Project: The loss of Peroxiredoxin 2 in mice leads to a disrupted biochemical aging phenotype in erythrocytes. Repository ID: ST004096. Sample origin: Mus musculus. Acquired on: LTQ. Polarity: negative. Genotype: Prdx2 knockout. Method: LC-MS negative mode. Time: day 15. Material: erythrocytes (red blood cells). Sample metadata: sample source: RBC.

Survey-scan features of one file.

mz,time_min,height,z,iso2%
884.0,5.22,6.0e3,-,-
855.4,5.22,3.7e3,-,-
423.4,5.22,3.7e3,-,-
844.7,5.22,3.5e3,-,-
872.3,5.22,3.3e3,-,-
860.4,5.22,2.9e3,-,-
523.4,5.22,2.5e3,-,-
750.8,5.22,2.1e3,-,-
868.2,5.22,2.0e3,-,-
735.3,5.22,1.6e3,-,-
522.4,5.22,1.4e3,-,-
489.4,5.23,9.6e3,-,-
476.5,5.23,9.6e3,-,-
344.6,5.23,8.6e3,-,-
236.2,5.23,8.1e3,-,-
427.8,5.23,5.1e3,-,-
518.4,5.23,5.0e3,-,-
232.2,5.23,4.4e3,-,-
462.2,5.23,4.1e3,-,-
508.5,5.23,3.7e3,-,-
252.2,5.23,2.6e3,-,-
662.7,5.23,2.0e3,-,-
634.9,5.23,1.6e3,-,-
322.5,5.23,1.0e4,-,-
644.2,5.23,6.5e3,-,-
630.3,5.23,5.9e3,-,-
511.3,5.23,4.2e3,-,-
525.2,5.23,3.5e3,-,-
569.1,5.23,2.7e3,-,-
902.1,5.23,1.8e3,-,-
782.5,5.23,1.4e3,-,-
162.2,5.24,1.1e4,-,-
369.2,5.24,8.2e3,-,-
384.7,5.24,6.8e3,-,-
460.4,5.24,6.8e3,-,-
427.2,5.24,6.2e3,-,-
859.4,5.24,4.6e3,-,-
650.4,5.24,4.2e3,-,-
408.3,5.24,3.9e3,-,-
872.1,5.24,2.9e3,-,-
848.2,5.24,2.6e3,-,-
763.4,5.24,2.3e3,-,-
468.6,5.24,2.1e3,-,-
499.1,5.24,2.0e3,-,-
595.3,5.24,1.8e3,-,-
289.1,5.25,1.1e4,-,-
760.4,5.25,1.1e4,1,-
820.2,5.25,7.3e3,1,-
477.4,5.25,7.0e3,-,-
448.4,5.25,6.2e3,-,-
180.1,5.25,5.9e3,-,-
854.2,5.25,4.6e3,-,-
374.2,5.25,4.5e3,-,-
388.1,5.25,4.4e3,-,-
438.2,5.25,4.4e3,-,-
470.7,5.25,4.1e3,-,-
857.9,5.25,2.9e3,-,-
861.4,5.25,2.6e3,-,-
531.3,5.25,2.6e3,-,-
603.4,5.25,1.5e3,-,-
454.4,5.25,1.4e4,-,-
480.1,5.25,1.4e4,-,-
444.3,5.25,1.1e4,-,-
488.2,5.25,1.0e4,1,-
474.8,5.25,8.1e3,-,-
262.3,5.25,7.9e3,-,-
473.3,5.25,7.6e3,-,-
482.2,5.25,6.0e3,1,-
487.2,5.25,5.6e3,-,-
742.3,5.25,5.2e3,-,-
490.9,5.25,4.5e3,-,-
504.1,5.25,3.9e3,-,-
556.2,5.25,3.3e3,-,-
745.3,5.25,2.6e3,-,-
464.5,5.26,1.5e4,-,-
433.2,5.26,1.1e4,-,-
770.8,5.26,6.4e3,-,-
844.3,5.26,3.9e3,-,-
648.7,5.26,3.8e3,-,-
584.0,5.26,3.3e3,-,-
717.5,5.26,2.3e3,-,-
887.1,5.26,1.6e3,-,-
730.4,5.27,1.4e4,1,-
327.3,5.27,1.3e4,-,-
432.4,5.27,1.3e4,-,-
371.1,5.27,1.3e4,-,-
366.3,5.27,1.2e4,-,-
307.2,5.27,9.9e3,-,-
443.2,5.27,9.3e3,-,-
467.5,5.27,7.9e3,-,-
791.2,5.27,3.6e3,-,-
238.3,5.27,1.4e4,-,-
358.2,5.27,1.3e4,-,-
339.3,5.27,1.2e4,-,-
792.2,5.27,8.6e3,1,-
323.4,5.27,6.2e3,-,-
237.3,5.27,5.7e3,-,-
224.2,5.27,4.0e3,-,-
378.0,5.28,1.2e4,-,-
481.2,5.28,1.1e4,-,-
342.9,5.28,9.8e3,-,-
370.3,5.28,9.3e3,-,-
208.2,5.28,8.4e3,-,-
422.9,5.28,8.2e3,-,-
441.4,5.28,8.1e3,-,-
834.4,5.28,7.2e3,-,-
794.2,5.28,7.2e3,-,-
477.1,5.28,7.0e3,-,-
391.2,5.28,6.4e3,-,-
202.2,5.28,6.3e3,-,-
549.4,5.28,5.7e3,-,-
545.3,5.28,5.0e3,-,-
529.5,5.28,4.9e3,-,-
390.1,5.28,4.8e3,-,-
306.7,5.28,4.5e3,-,-
724.7,5.28,3.6e3,-,-
627.0,5.28,3.6e3,-,-
622.0,5.28,3.4e3,-,-
582.1,5.28,3.1e3,-,-
754.7,5.28,2.3e3,-,-
360.1,5.29,1.5e4,-,-
337.2,5.29,1.4e4,-,-
155.2,5.29,1.4e4,-,-
407.4,5.29,1.3e4,-,-
889.5,5.29,9.7e3,-,-
140.3,5.29,9.1e3,-,-
495.3,5.29,8.7e3,-,-
482.8,5.29,8.5e3,-,-
888.3,5.29,8.3e3,-,-
527.3,5.29,8.1e3,-,-
246.2,5.29,7.8e3,-,-
852.5,5.29,7.6e3,-,-
491.1,5.29,7.4e3,-,-
568.6,5.29,7.1e3,-,-
676.1,5.29,6.4e3,-,-
796.2,5.29,6.0e3,-,-
502.7,5.29,5.4e3,-,-
595.1,5.29,5.0e3,-,-
537.1,5.29,4.2e3,-,-
788.3,5.29,3.9e3,-,-
654.3,5.29,3.9e3,-,-
305.2,5.29,1.5e4,-,-
304.2,5.29,1.3e4,-,-
449.1,5.29,1.3e4,-,-
196.3,5.29,1.2e4,-,-
139.2,5.29,9.6e3,-,-
821.3,5.29,8.8e3,-,-
790.7,5.29,8.8e3,-,-
114.2,5.29,8.5e3,-,-
468.9,5.29,8.4e3,-,-
465.5,5.29,8.3e3,-,-
542.2,5.29,7.5e3,-,-
156.3,5.29,6.1e3,-,-
500.2,5.29,6.1e3,-,-
776.0,5.29,2.5e3,-,-
361.3,5.30,1.4e4,1,-
471.4,5.30,9.0e3,-,-
108.1,5.30,8.5e3,-,-
174.2,5.30,6.8e3,-,-
389.5,5.30,6.5e3,-,-
485.3,5.30,6.4e3,-,-
452.3,5.30,6.4e3,-,-
744.6,5.30,6.0e3,-,-
350.2,5.30,5.9e3,-,-
490.4,5.30,4.7e3,-,-
698.8,5.30,4.4e3,-,-
263.3,5.31,1.3e4,-,-
360.8,5.31,1.2e4,-,-
392.0,5.31,8.2e3,-,-
486.3,5.31,7.3e3,-,-
376.5,5.31,7.0e3,-,-
501.3,5.31,6.4e3,-,-
469.6,5.31,5.6e3,-,-
515.3,5.31,5.0e3,-,-
220.3,5.31,4.6e3,-,-
336.0,5.31,3.1e3,-,-
775.5,5.31,2.3e3,-,-
475.3,5.31,9.7e3,-,-
178.3,5.31,7.4e3,-,-
520.3,5.31,6.9e3,-,-
713.6,5.31,5.2e3,-,-
436.5,5.31,5.0e3,-,-
526.9,5.31,2.9e3,-,-
457.1,5.32,1.1e4,-,-
109.1,5.32,1.1e4,-,-
389.0,5.32,8.3e3,-,-
268.4,5.32,6.5e3,-,-
424.2,5.32,6.2e3,-,-
294.3,5.32,6.0e3,-,-
498.3,5.32,5.7e3,-,-
536.1,5.32,4.2e3,-,-
427.6,5.33,1.5e4,-,-
233.1,5.33,1.3e4,-,-
550.4,5.33,9.5e3,-,-
371.8,5.33,9.3e3,-,-
448.2,5.33,5.6e3,-,-
623.2,5.33,4.5e3,-,-
398.4,5.33,1.3e4,-,-
858.5,5.33,1.3e4,-,-
411.4,5.33,1.1e4,-,-
